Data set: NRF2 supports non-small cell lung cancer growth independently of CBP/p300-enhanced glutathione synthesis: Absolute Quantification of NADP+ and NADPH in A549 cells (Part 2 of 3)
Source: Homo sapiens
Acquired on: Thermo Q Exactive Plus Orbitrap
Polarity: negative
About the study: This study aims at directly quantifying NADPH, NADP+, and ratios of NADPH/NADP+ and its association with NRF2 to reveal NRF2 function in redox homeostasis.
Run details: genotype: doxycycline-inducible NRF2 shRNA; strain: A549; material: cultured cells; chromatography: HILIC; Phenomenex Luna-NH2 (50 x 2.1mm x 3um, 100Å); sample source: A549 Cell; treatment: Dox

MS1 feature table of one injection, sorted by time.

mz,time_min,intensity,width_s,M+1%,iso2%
172.101,1.09,1.1e5,8,-,-
372.939,1.09,1.0e5,5,-,-
239.015,1.09,9.8e4,6,-,-
72.993,1.09,9.4e4,6,-,-
296.927,1.09,9.2e4,3,-,-
352.978,1.09,8.9e4,3,-,-
180.926,1.09,8.3e4,6,-,-
240.908,1.09,7.5e4,5,-,-
272.908,1.09,7.0e4,3,-,-
362.982,1.09,7.0e4,3,-,-
298.950,1.09,6.3e4,5,-,-
306.956,1.09,6.1e4,3,-,-
96.922,1.09,6.6e5,2,-,-
71.014,1.09,3.8e5,6,-,-
148.980,1.09,3.1e5,5,-,-
200.973,1.09,1.4e5,6,-,-
332.921,1.09,9.9e4,2,-,-
224.953,1.09,8.0e4,4,-,-
214.867,1.09,7.6e4,3,-,-
119.035,1.09,6.6e4,5,-,-
74.962,1.10,1.6e5,5,-,-
222.969,1.10,1.5e5,5,-,-
162.957,1.10,1.3e5,5,-,-
152.945,1.10,8.4e4,4,-,-
198.893,1.10,7.7e4,3,-,-
216.864,1.10,7.3e4,3,-,-
214.950,1.10,7.3e4,5,-,-
274.880,1.10,7.2e4,4,-,-
102.957,1.10,9.2e5,3,-,-
194.956,1.10,7.8e5,5,-,-
172.081,1.10,4.6e5,7,-,-
276.959,1.10,1.4e5,4,-,-
144.974,1.10,1.3e5,8,-,-
134.944,1.10,1.2e5,6,-,-
145.077,1.10,1.0e5,12,-,-
292.966,1.10,9.5e4,13,-,-
76.959,1.10,8.7e4,5,-,-
334.917,1.10,7.1e4,2,-,-
88.013,1.10,6.3e4,4,-,-
128.005,1.11,6.1e5,5,-,-
172.095,1.11,3.5e5,22,-,-
132.947,1.11,3.2e5,6,-,-
256.934,1.11,1.3e5,4,-,-
83.963,1.11,1.2e5,3,-,-
235.954,1.11,1.1e5,3,-,-
290.936,1.11,9.3e4,4,-,-
258.931,1.11,8.6e4,3,-,-
282.937,1.11,7.3e4,5,-,-
250.861,1.11,7.1e4,3,-,-
150.948,1.11,2.5e5,6,-,-
221.012,1.11,1.5e5,4,-,-
266.963,1.11,1.4e5,4,-,-
126.997,1.11,1.3e5,6,-,-
342.949,1.11,8.6e4,4,-,-
142.975,1.12,1.6e6,10,-,-
197.808,1.12,5.9e5,4,-,-
172.082,1.12,3.3e5,5,-,-
199.805,1.12,2.6e5,4,-,-
194.989,1.12,2.4e5,7,-,-
135.895,1.12,1.7e5,3,-,-
184.960,1.12,1.4e5,4,-,-
89.029,1.12,1.3e5,5,-,-
308.876,1.12,1.2e5,2,-,-
257.819,1.12,1.1e5,5,-,-
310.873,1.12,1.0e5,3,-,-
244.072,1.12,9.9e4,6,-,-
262.943,1.12,8.4e4,4,-,-
126.998,1.12,8.2e4,3,-,-
292.846,1.12,8.1e4,2,-,-
308.820,1.12,6.2e4,2,-,-
102.957,1.12,1.3e6,1,-,-
80.917,1.12,5.2e5,3,-,-
260.946,1.12,2.7e5,4,-,-
232.890,1.12,1.3e5,3,-,-
234.887,1.12,1.1e5,4,-,-
214.884,1.12,8.6e4,3,-,-
246.931,1.12,7.8e4,4,-,-
250.835,1.12,7.5e4,2,-,-
474.625,1.12,6.8e4,3,-,-
196.952,1.12,6.5e4,6,-,-
186.046,1.13,1.8e6,3,8,24
134.895,1.13,1.8e6,3,-,-
136.892,1.13,5.3e5,3,-,-
78.919,1.13,4.6e5,3,-,-
195.811,1.13,4.2e5,4,-,-
160.977,1.13,2.6e5,5,-,-
169.062,1.13,1.9e5,2,-,-
250.917,1.13,1.8e5,4,-,-
132.921,1.13,1.8e5,4,-,-
169.834,1.13,1.6e5,3,-,-
167.837,1.13,1.4e5,3,-,-
190.055,1.13,1.3e5,2,-,-
118.931,1.13,1.2e5,6,-,-
99.926,1.13,1.2e5,3,-,-
206.981,1.13,1.1e5,7,-,-
286.829,1.13,1.0e5,3,-,-
236.902,1.13,9.6e4,4,-,-
213.004,1.13,9.4e4,4,-,-
212.887,1.13,8.8e4,3,-,-
293.176,1.13,8.7e4,6,-,-
